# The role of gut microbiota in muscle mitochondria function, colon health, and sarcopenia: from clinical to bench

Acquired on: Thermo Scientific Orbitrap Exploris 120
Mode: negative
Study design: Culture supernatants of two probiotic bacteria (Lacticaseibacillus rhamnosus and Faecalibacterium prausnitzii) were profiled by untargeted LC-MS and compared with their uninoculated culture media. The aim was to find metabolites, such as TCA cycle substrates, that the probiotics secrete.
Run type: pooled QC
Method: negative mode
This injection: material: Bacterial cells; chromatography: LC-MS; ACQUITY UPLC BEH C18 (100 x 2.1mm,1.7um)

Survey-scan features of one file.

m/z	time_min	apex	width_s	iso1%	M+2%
513.2	3.32	5.9e5	3	32	-
192.0	3.32	4.6e5	3	-	-
597.3	3.32	4.2e5	3	-	-
448.2	3.32	3.7e5	3	-	-
522.2	3.32	3.5e5	4	-	-
346.1	3.32	3.5e5	5	-	-
571.3	3.32	3.5e5	3	-	-
320.1	3.32	3.3e5	3	-	-
580.3	3.32	3.3e5	3	-	-
340.1	3.32	3.3e5	4	-	-
773.4	3.32	2.8e5	4	-	-
319.1	3.32	2.3e5	3	-	-
496.3	3.32	2.0e5	5	-	-
332.1	3.32	1.8e5	5	-	-
677.3	3.32	1.8e5	4	-	-
195.1	3.32	1.7e5	10	-	-
834.4	3.32	1.6e5	5	-	-
418.2	3.32	1.5e5	9	-	-
713.4	3.32	1.4e5	7	-	-
240.1	3.32	1.4e5	12	-	-
284.2	3.32	1.1e5	7	-	-
535.3	3.32	8.9e4	8	-	-
452.2	3.32	7.9e4	5	-	-
357.2	3.34	7.4e5	4	-	-
226.1	3.34	3.3e5	4	-	-
449.2	3.34	2.8e5	3	-	-
280.1	3.35	2.5e6	3	-	-
288.1	3.35	2.1e6	3	-	-
401.2	3.35	2.0e6	3	18	23
406.2	3.35	1.7e6	3	16	-
289.1	3.35	1.1e6	3	-	-
276.1	3.35	1.0e6	3	-	-
267.1	3.35	9.4e5	6	-	-
191.0	3.35	9.4e5	5	-	-
278.1	3.35	9.0e5	5	-	-
345.2	3.35	8.7e5	5	-	-
385.2	3.35	8.1e5	3	-	-
216.1	3.35	8.1e5	4	-	-
323.1	3.35	7.1e5	3	-	-
455.2	3.35	7.0e5	5	-	-
337.1	3.35	5.1e5	4	-	-
642.3	3.35	4.7e5	4	-	-
430.2	3.35	4.3e5	3	-	-
341.2	3.35	4.0e5	6	-	-
459.2	3.35	3.7e5	11	-	-
317.1	3.35	3.5e5	7	-	-
312.1	3.35	3.2e5	6	-	-
436.2	3.35	2.9e5	4	-	-
220.1	3.35	2.7e5	3	-	-
438.2	3.35	2.1e5	5	-	-
827.4	3.35	2.1e5	3	-	-
248.0	3.35	1.9e5	2	-	-
399.2	3.35	1.8e5	5	-	-
342.1	3.35	1.8e5	9	-	-
532.2	3.35	1.7e5	4	-	-
624.3	3.35	1.7e5	4	-	-
636.3	3.35	1.7e5	4	-	-
322.1	3.35	1.6e5	4	-	-
333.1	3.35	1.5e5	9	-	-
524.2	3.35	1.4e5	3	-	-
534.3	3.35	1.4e5	5	-	-
465.2	3.35	1.3e5	4	-	-
857.4	3.35	1.3e5	3	-	-
557.3	3.35	1.2e5	3	-	-
651.4	3.35	1.1e5	4	-	-
525.2	3.35	9.8e4	5	-	-
134.0	3.35	8.2e4	6	-	-
128.0	3.36	2.0e6	3	-	-
230.1	3.36	1.5e6	3	11	-
301.1	3.36	1.3e6	4	-	-
329.1	3.36	5.3e5	3	-	-
472.2	3.36	5.1e5	2	-	-
480.2	3.36	3.8e5	7	-	-
736.4	3.36	3.5e5	5	-	-
737.4	3.36	3.2e5	3	-	-
203.1	3.36	1.7e5	3	-	-
617.3	3.36	1.5e5	7	-	-
541.3	3.36	1.5e5	3	53	-
285.1	3.36	1.1e5	7	-	-
511.8	3.36	1.0e5	5	-	-
348.1	3.36	1.0e5	4	-	-
584.3	3.36	9.4e4	4	-	-
95.0	3.36	7.5e4	5	-	-
543.3	3.37	2.1e6	3	20	-
764.9	3.37	1.9e6	3	31	-
586.3	3.37	1.5e6	3	32	12
765.4	3.37	1.4e6	3	-	-
201.1	3.37	1.2e6	3	-	-
709.4	3.37	8.9e5	3	22	-
545.2	3.37	7.2e5	3	25	-
431.2	3.37	6.2e5	3	-	-
709.9	3.37	5.1e5	4	-	-
486.2	3.37	2.5e5	5	-	-
441.2	3.37	2.4e5	5	-	-
80.9	3.37	2.4e5	3	-	-
762.4	3.37	2.2e5	3	-	-
362.1	3.37	2.0e5	7	-	-
1034.1	3.37	1.4e5	3	-	-
466.2	3.37	1.3e5	6	-	-
383.2	3.37	1.3e5	3	-	-
760.4	3.37	1.2e5	3	-	-
269.2	3.37	1.1e5	4	-	-
461.2	3.37	9.5e4	11	-	-
365.1	3.38	7.7e5	3	-	-
327.2	3.38	6.6e5	7	-	-
251.1	3.38	6.3e5	3	-	-
104.0	3.38	4.8e5	2	-	-
751.4	3.38	4.4e5	3	-	-
707.3	3.38	4.2e5	3	-	-
495.2	3.38	3.8e5	2	-	-
272.1	3.38	3.7e5	3	-	-
448.2	3.38	2.4e5	2	-	-
559.2	3.38	1.9e5	3	-	-
600.3	3.38	1.7e5	3	-	-
751.9	3.38	1.6e5	2	-	-
376.1	3.38	1.5e5	4	-	-
1034.6	3.38	1.3e5	4	-	-
569.3	3.38	1.0e5	3	-	-
512.3	3.38	9.4e4	6	-	-
255.1	3.39	2.3e6	3	-	-
225.1	3.39	1.4e6	6	-	-
227.1	3.39	8.0e5	2	-	-
293.1	3.39	7.3e5	5	-	-
660.3	3.39	6.1e5	4	-	-
235.1	3.39	5.3e5	3	-	-
444.2	3.39	4.6e5	2	-	-
320.2	3.39	2.4e5	3	-	-
97.0	3.39	2.0e5	3	-	-
841.4	3.41	2.3e6	2	-	-
507.1	3.41	2.2e6	3	-	-
796.3	3.41	1.5e6	3	-	-
246.1	3.41	1.4e6	3	-	-
679.3	3.41	7.5e5	2	-	-
279.1	3.41	5.2e5	3	-	-
372.1	3.42	8.8e5	2	-	-
454.1	3.42	7.1e5	3	-	-
374.1	3.42	6.4e5	3	-	-
281.1	3.43	1.7e6	2	-	-
604.0	3.43	1.1e6	4	-	-
73.6	3.43	6.9e5	3	-	-
835.5	3.43	6.3e5	3	-	-
1120.0	3.43	4.4e5	3	-	-
70.3	3.44	2.3e6	3	-	-
1014.0	3.44	2.1e6	3	33	-
1043.1	3.44	2.1e6	3	52	-
257.1	3.44	2.0e6	3	-	-
990.1	3.44	2.0e6	3	-	-
1096.0	3.44	1.4e6	3	-	-
780.0	3.44	1.3e6	3	-	-
79.4	3.44	1.3e6	3	-	-
712.5	3.44	1.1e6	3	-	-
794.5	3.44	1.1e6	2	-	-
538.1	3.44	1.1e6	5	-	-
1038.0	3.44	9.7e5	3	-	-
1125.1	3.44	9.5e5	4	53	-
373.0	3.44	9.5e5	5	-	-
893.6	3.44	9.5e5	3	-	-
956.0	3.44	8.3e5	3	-	-
973.0	3.44	7.8e5	3	-	-
973.5	3.44	7.7e5	2	-	-
920.1	3.44	7.6e5	3	-	-
833.0	3.44	7.1e5	4	-	-
864.5	3.44	7.0e5	4	-	-
1028.5	3.44	6.9e5	4	-	-
838.0	3.44	6.7e5	3	-	-
671.5	3.44	6.5e5	3	-	-
874.0	3.44	6.2e5	4	-	-
920.5	3.44	5.4e5	3	-	-
70.4	3.44	4.0e5	3	-	-
673.0	3.44	3.9e5	5	-	-
411.0	3.45	1.7e6	6	-	-
591.0	3.45	1.5e6	4	-	-
340.7	3.45	1.5e6	3	-	-
263.0	3.45	1.2e6	7	-	-
1149.0	3.45	1.2e6	5	-	-
809.0	3.45	9.0e5	4	-	-
750.9	3.45	8.6e5	8	46	-
739.5	3.45	7.4e5	4	-	-
862.0	3.45	7.1e5	3	-	-
809.5	3.45	7.0e5	3	-	-
792.0	3.45	5.8e5	5	-	-
944.5	3.45	5.8e5	3	-	-
891.5	3.45	5.7e5	3	-	-
1173.0	3.45	5.2e5	4	-	-
847.5	3.45	4.8e5	4	-	-
212.1	3.46	2.3e6	5	-	-
856.1	3.46	1.7e6	4	-	-
698.0	3.46	1.5e6	3	-	-
1009.0	3.46	1.4e6	4	-	-
127.0	3.46	1.1e6	7	-	-
938.1	3.46	1.1e6	3	-	-
927.0	3.46	9.7e5	5	-	-
557.1	3.46	9.1e5	3	-	-
780.5	3.46	8.7e5	2	-	-
710.0	3.46	8.1e5	3	-	-
1091.0	3.46	7.6e5	5	-	-
768.5	3.46	6.8e5	3	-	-
751.2	3.46	5.7e5	3	70	-
294.1	3.46	5.7e5	5	-	-
341.1	3.48	9.6e5	5	-	-
441.2	3.48	9.5e5	3	-	-
222.0	3.48	7.9e5	3	-	-
99.0	3.49	2.6e6	10	-	-
340.2	3.49	2.5e6	2	-	-
370.2	3.49	2.0e6	3	20	25
181.0	3.49	1.9e6	9	-	-
298.1	3.49	1.4e6	4	-	-
569.3	3.49	7.8e5	5	-	-
386.7	3.49	7.1e5	3	-	-
403.2	3.49	5.6e5	2	-	-
357.1	3.49	5.1e5	2	-	-
343.2	3.49	4.2e5	5	-	-
256.1	3.49	3.9e5	7	-	-
463.2	3.49	3.6e5	5	-	-
495.2	3.49	2.6e5	9	-	-
485.2	3.49	2.3e5	5	-	-
111.0	3.49	2.3e5	3	-	-
437.1	3.49	2.1e5	3	-	-
349.1	3.49	1.4e5	4	-	-
226.1	3.51	2.3e6	3	-	-
552.3	3.51	1.4e6	4	33	-
392.1	3.51	7.1e5	3	-	-
250.1	3.51	6.1e5	4	-	-
472.2	3.51	5.9e5	4	-	-
710.4	3.51	5.8e5	5	-	-
534.3	3.51	5.2e5	5	-	-
459.2	3.51	4.6e5	3	-	-
653.3	3.51	3.6e5	3	-	-
329.0	3.51	2.1e5	5	-	-
228.1	3.52	6.0e5	5	-	-
210.1	3.52	3.4e5	3	-	-
378.1	3.52	3.1e5	3	-	-
281.1	3.53	2.6e6	4	-	-
512.3	3.53	1.8e6	4	23	-
445.2	3.53	1.6e6	3	-	-
374.2	3.53	1.6e6	3	-	-
195.1	3.53	1.5e6	5	-	-
356.1	3.53	1.2e6	3	-	-
305.1	3.53	1.2e6	3	-	-
344.2	3.53	1.2e6	3	18	-
363.1	3.53	1.0e6	3	-	-
369.2	3.53	9.7e5	3	-	-
429.2	3.53	9.0e5	3	24	21
438.2	3.53	7.5e5	3	-	-
560.3	3.53	7.4e5	5	47	-
319.1	3.53	4.1e5	3	-	-
193.0	3.53	3.8e5	4	-	-
326.1	3.53	3.6e5	7	-	-
412.7	3.53	3.5e5	3	-	-
287.1	3.53	3.3e5	7	-	-
466.2	3.53	2.5e5	3	-	-
323.1	3.53	2.3e5	3	-	-
636.4	3.53	2.0e5	10	-	-
439.7	3.53	1.8e5	3	-	-
297.2	3.53	9.4e4	6	-	-
95.0	3.53	9.2e4	5	-	-
110.0	3.53	9.1e4	9	-	-
190.1	3.54	2.5e6	11	-	-
272.2	3.54	1.9e6	3	-	-
351.1	3.54	1.6e6	3	21	-
523.2	3.54	1.5e6	3	26	-
688.3	3.54	1.0e6	3	45	-
273.1	3.54	9.6e5	3	-	-
422.2	3.54	9.0e5	3	-	-
516.2	3.54	8.8e5	3	-	-
544.2	3.54	8.5e5	3	25	-
227.1	3.54	8.3e5	3	-	-
128.0	3.54	8.0e5	5	-	-
1028.5	3.54	6.3e5	3	56	-
605.3	3.54	5.7e5	3	32	-
332.7	3.54	5.0e5	3	-	-
217.1	3.54	4.7e5	5	-	-
703.3	3.54	4.6e5	3	-	-
338.1	3.54	4.4e5	4	-	-
180.1	3.54	4.1e5	7	-	-
624.3	3.54	4.0e5	3	-	-
333.1	3.54	3.7e5	4	-	-
590.3	3.54	3.5e5	5	-	-
427.2	3.54	3.3e5	4	-	-
339.1	3.54	3.1e5	3	-	-
144.1	3.54	3.0e5	3	-	-
415.2	3.54	2.8e5	8	-	-
1041.6	3.54	2.4e5	3	79	-
538.8	3.54	2.3e5	3	-	-
1042.1	3.54	2.3e5	3	-	-
336.1	3.54	2.3e5	5	-	-
379.1	3.54	2.1e5	5	-	-
102.0	3.54	1.7e5	6	-	-
467.2	3.54	1.4e5	5	-	-
859.4	3.54	1.2e5	4	-	-
602.3	3.55	2.3e6	3	42	-
1006.6	3.55	1.4e6	3	54	-
262.1	3.55	6.1e5	3	-	-
457.2	3.55	6.0e5	3	46	-
715.3	3.55	4.9e5	4	-	-
314.1	3.55	3.5e5	3	-	-
90.0	3.55	3.4e5	17	-	-
184.1	3.55	3.3e5	3	-	-
400.2	3.55	2.7e5	4	-	-
660.3	3.55	2.7e5	5	-	-
655.3	3.55	2.4e5	5	-	-
98.0	3.55	1.6e5	6	-	-
337.1	3.55	1.4e5	4	-	-
525.2	3.56	2.0e6	3	30	-
428.2	3.56	1.0e6	3	-	-
823.9	3.56	7.5e5	3	56	-
824.4	3.56	7.1e5	3	-	-
215.1	3.56	6.9e5	3	-	-
299.1	3.56	5.0e5	5	-	-
455.2	3.56	4.0e5	5	-	-
329.2	3.56	3.6e5	8	-	-
511.2	3.56	3.3e5	2	-	-
581.3	3.56	2.5e5	3	-	-
279.1	3.56	2.4e5	5	-	-
328.1	3.56	2.2e5	7	-	-
738.3	3.56	1.3e5	6	-	-
434.2	3.56	9.3e4	5	-	-
156.0	3.57	1.3e6	3	-	-
285.1	3.57	4.2e5	3	-	-
255.2	3.58	6.0e5	7	-	-
172.1	3.59	2.2e6	3	-	-
626.3	3.59	1.7e6	3	34	-
370.2	3.59	1.4e6	3	-	-
542.3	3.59	1.3e6	2	-	-
100.0	3.59	1.1e6	4	-	-
251.1	3.59	7.3e5	3	-	-
301.1	3.59	5.2e5	5	-	-
168.0	3.59	4.7e5	3	-	-
577.3	3.59	4.7e5	7	-	-
549.3	3.59	4.1e5	3	-	-
577.8	3.59	3.0e5	3	-	-
324.1	3.59	2.3e5	5	-	-
419.7	3.59	2.3e5	3	-	-
619.3	3.59	2.3e5	7	-	-
204.0	3.59	2.3e5	3	-	-
214.1	3.59	2.2e5	5	-	-
383.2	3.59	2.1e5	3	-	-
135.0	3.59	1.6e5	10	-	-
86.0	3.59	1.4e5	11	-	-
327.1	3.59	1.3e5	7	-	-
410.1	3.59	1.2e5	8	-	-
684.3	3.59	1.1e5	7	-	-
126.0	3.59	1.1e5	11	-	-
586.3	3.60	2.6e6	3	27	-
360.2	3.60	1.7e6	3	-	-
414.2	3.60	1.5e6	3	-	-
307.1	3.60	1.4e6	4	-	-
583.3	3.60	1.3e6	4	-	-
267.1	3.60	1.1e6	3	-	-
254.1	3.60	1.1e6	4	-	-
676.3	3.60	1.0e6	5	-	-
309.1	3.60	1.0e6	3	-	-
166.0	3.60	9.0e5	3	-	-
401.1	3.60	8.6e5	4	17	-
457.2	3.60	6.9e5	6	-	-
158.1	3.60	5.5e5	4	-	-
519.3	3.60	5.3e5	3	29	-
635.3	3.60	4.5e5	5	-	-
604.3	3.60	4.4e5	5	-	-
239.1	3.60	3.6e5	3	-	-
611.3	3.60	3.6e5	2	-	-
300.1	3.60	3.4e5	3	-	-
236.1	3.60	3.2e5	4	-	-
991.5	3.60	2.6e5	3	-	-
767.4	3.60	2.5e5	3	-	-
676.8	3.60	2.4e5	3	-	-
500.2	3.60	1.8e5	7	-	-
483.1	3.60	1.5e5	3	-	-
432.2	3.60	1.3e5	4	-	-
819.4	3.60	1.2e5	4	-	-
794.4	3.60	1.2e5	7	-	-
670.3	3.60	8.2e4	3	-	-
787.4	3.60	7.3e4	3	-	-
356.1	3.62	2.3e6	4	12	-
157.0	3.62	1.8e6	3	-	-
303.1	3.62	1.8e6	3	-	-
228.1	3.62	1.5e6	3	10	-
282.1	3.62	9.4e5	3	-	-
173.0	3.62	7.8e5	3	-	-
672.3	3.62	4.7e5	3	53	-
775.4	3.62	2.4e5	5	-	-
413.1	3.62	2.2e5	7	-	-
713.3	3.62	2.0e5	7	-	-
884.4	3.62	1.3e5	3	-	-
786.9	3.62	9.8e4	4	-	-
376.7	3.63	1.5e6	4	-	-
240.1	3.63	3.9e5	3	-	-
183.0	3.63	2.4e5	5	-	-
801.9	3.63	1.9e5	3	-	-
375.2	3.64	2.0e6	3	-	-
305.6	3.64	1.4e6	3	-	-
112.0	3.64	1.4e6	3	-	-
348.1	3.64	1.1e6	3	-	-
427.2	3.64	9.0e5	4	-	-
209.1	3.64	6.6e5	5	15	-
306.1	3.64	4.8e5	2	-	-
263.1	3.64	4.6e5	5	-	-
384.2	3.64	2.9e5	3	-	-
546.2	3.64	2.7e5	4	-	-
538.8	3.64	1.8e5	5	-	-
